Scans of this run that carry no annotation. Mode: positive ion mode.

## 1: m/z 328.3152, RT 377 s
326.240 (133), 313.195 (75), 312.314 (51), 312.231 (24), 312.155 (37), 311.316 (247), 311.258 (66), 311.159 (63), 310.309 (999), 310.065 (45), 310.005 (50), 307.864 (46), 294.833 (61), 294.306 (45), 294.242 (58), 293.289 (58), 292.302 (131), 286.290 (82), 285.291 (56), 282.310 (55), 281.291 (64), 280.302 (83), 253.208 (59), 240.253 (69), 239.236 (104), 219.211 (67), 163.805 (72), 149.033 (22), 142.937 (51), 123.011 (27), 99.077 (69)

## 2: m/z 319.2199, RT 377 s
319.222 (999), 317.295 (299), 317.176 (190), 301.221 (270), 300.200 (328), 285.160 (255), 273.221 (211), 273.175 (321), 268.257 (241), 262.763 (139), 255.217 (306), 253.211 (182), 245.059 (197), 237.129 (299), 221.943 (255), 219.934 (204), 175.108 (248), 92.901 (139)

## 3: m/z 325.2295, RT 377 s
323.215 (116), 323.186 (113), 323.150 (208), 310.752 (59), 310.309 (999), 308.252 (98), 308.228 (90), 308.175 (87), 302.164 (46), 293.286 (49), 292.298 (139), 290.281 (95), 285.273 (116), 280.296 (231), 280.014 (41), 275.271 (72), 267.263 (95), 262.927 (121), 245.131 (28), 245.084 (49), 226.200 (100), 203.894 (116), 189.107 (98), 178.147 (103), 156.138 (118), 142.942 (121), 141.014 (95), 117.091 (123), 101.065 (108)

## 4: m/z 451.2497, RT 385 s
449.651 (405), 449.293 (537), 449.248 (999), 449.203 (239), 435.278 (281), 433.213 (339), 422.771 (339), 410.107 (471), 407.168 (314), 389.286 (413), 387.157 (264), 371.161 (669), 370.140 (380), 369.176 (363), 361.052 (396), 354.168 (256), 340.148 (248), 339.139 (305), 299.350 (421), 285.102 (264), 282.269 (272), 277.140 (355), 276.938 (297), 264.990 (314), 260.326 (413), 247.179 (520), 193.085 (339), 191.074 (388), 179.003 (297), 163.146 (264), 152.132 (446), 148.082 (330), 143.108 (322), 137.090 (330), 107.965 (396), 105.034 (396)

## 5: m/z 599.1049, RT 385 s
597.432 (370), 597.343 (999), 596.360 (370), 583.333 (530), 582.192 (460), 581.376 (410), 579.135 (599), 578.149 (420), 560.428 (430), 480.351 (400), 471.264 (360), 452.157 (520), 439.228 (469), 437.882 (380), 418.241 (440), 415.972 (450), 411.281 (380), 399.237 (540), 393.270 (390), 370.703 (430), 366.389 (390), 363.234 (430), 342.078 (450), 319.229 (390), 311.212 (400), 309.276 (489), 279.125 (440), 275.116 (400), 253.189 (469), 200.114 (350), 196.117 (430), 193.046 (430), 191.771 (550), 159.116 (360), 133.065 (390), 120.844 (360)

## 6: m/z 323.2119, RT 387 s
321.250 (999), 321.199 (376), 320.714 (558), 320.215 (215), 319.194 (354), 307.264 (322), 307.218 (494), 303.289 (344), 299.884 (333), 285.287 (290), 283.169 (290), 282.176 (483), 281.234 (526), 280.087 (118), 265.249 (376), 259.222 (258), 229.752 (365), 216.122 (430), 188.144 (322), 173.117 (312), 111.115 (419), 109.097 (183), 109.027 (623), 101.112 (290)

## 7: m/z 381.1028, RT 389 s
379.279 (191), 379.235 (999), 362.222 (720), 341.077 (411), 325.221 (132), 311.310 (866), 298.246 (764), 292.891 (500), 283.207 (455), 272.169 (631), 245.028 (705), 211.064 (690), 183.222 (500), 163.067 (544), 126.067 (529)

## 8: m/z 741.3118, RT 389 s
739.300 (109), 727.409 (59), 672.886 (59), 554.334 (55), 499.198 (51), 440.142 (54), 425.218 (48), 402.245 (55), 401.185 (131), 400.435 (48), 400.180 (145), 399.177 (999), 395.397 (56), 379.860 (68), 376.659 (71), 373.914 (48), 372.249 (71), 366.137 (97), 365.137 (59), 355.229 (50), 336.304 (52), 330.338 (52), 325.120 (58), 313.216 (59), 311.233 (50), 293.201 (48), 275.192 (51), 273.942 (65), 265.136 (67), 228.129 (52), 190.230 (79), 185.132 (68), 163.077 (58), 127.115 (69), 107.082 (54), 92.110 (72)

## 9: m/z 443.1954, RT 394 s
441.329 (378), 441.275 (426), 440.380 (524), 436.895 (512), 427.470 (414), 427.334 (426), 425.210 (390), 423.320 (999), 419.442 (585), 419.161 (402), 379.190 (695), 369.203 (451), 366.142 (500), 363.261 (366), 359.273 (500), 357.138 (512), 353.824 (768), 320.055 (366), 319.233 (488), 319.208 (488), 317.206 (561), 313.216 (573), 311.184 (500), 295.017 (414), 293.160 (439), 293.044 (414), 273.224 (536), 222.970 (524), 219.173 (512), 213.035 (378), 198.084 (500), 169.193 (512), 157.104 (561), 142.943 (524), 125.891 (426), 105.030 (536)

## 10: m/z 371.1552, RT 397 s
369.265 (500), 369.225 (482), 369.171 (500), 369.134 (999), 356.382 (714), 351.312 (589), 349.759 (928), 347.002 (768), 346.206 (768), 345.198 (964), 342.140 (643), 335.323 (696), 333.165 (357), 329.185 (946), 329.076 (660), 328.195 (803), 305.247 (714), 305.177 (732), 303.171 (589), 291.768 (643), 289.769 (357), 285.263 (517), 284.273 (838), 284.018 (482), 283.255 (910), 273.099 (732), 258.105 (838), 255.235 (589), 239.150 (482), 164.856 (696), 131.091 (821), 97.051 (678)

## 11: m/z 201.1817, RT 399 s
201.184 (999), 199.105 (60), 185.096 (89), 181.164 (81), 178.995 (68), 163.148 (72), 158.961 (97), 145.080 (91), 142.160 (79), 133.051 (56), 130.090 (25), 127.084 (68), 121.105 (101), 117.097 (91), 109.100 (81), 107.088 (91), 103.073 (118), 96.093 (72)

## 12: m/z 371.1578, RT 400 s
371.163 (999), 369.378 (45), 369.290 (58), 369.164 (56), 356.367 (54), 356.325 (29), 353.266 (24), 349.219 (46), 346.219 (40), 335.141 (47), 331.192 (41), 329.207 (47), 328.376 (51), 316.989 (27), 302.143 (40), 265.275 (68), 263.247 (46), 260.185 (61), 116.899 (45), 112.990 (54)

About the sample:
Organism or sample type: Homo sapiens
Mass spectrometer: maXis
Sample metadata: method: electrospray ionization (positive), C18 reverse phase, maXis Impact; material: skin swab; clinical group: healthy; extract: ethanol-water (1:1)
Project: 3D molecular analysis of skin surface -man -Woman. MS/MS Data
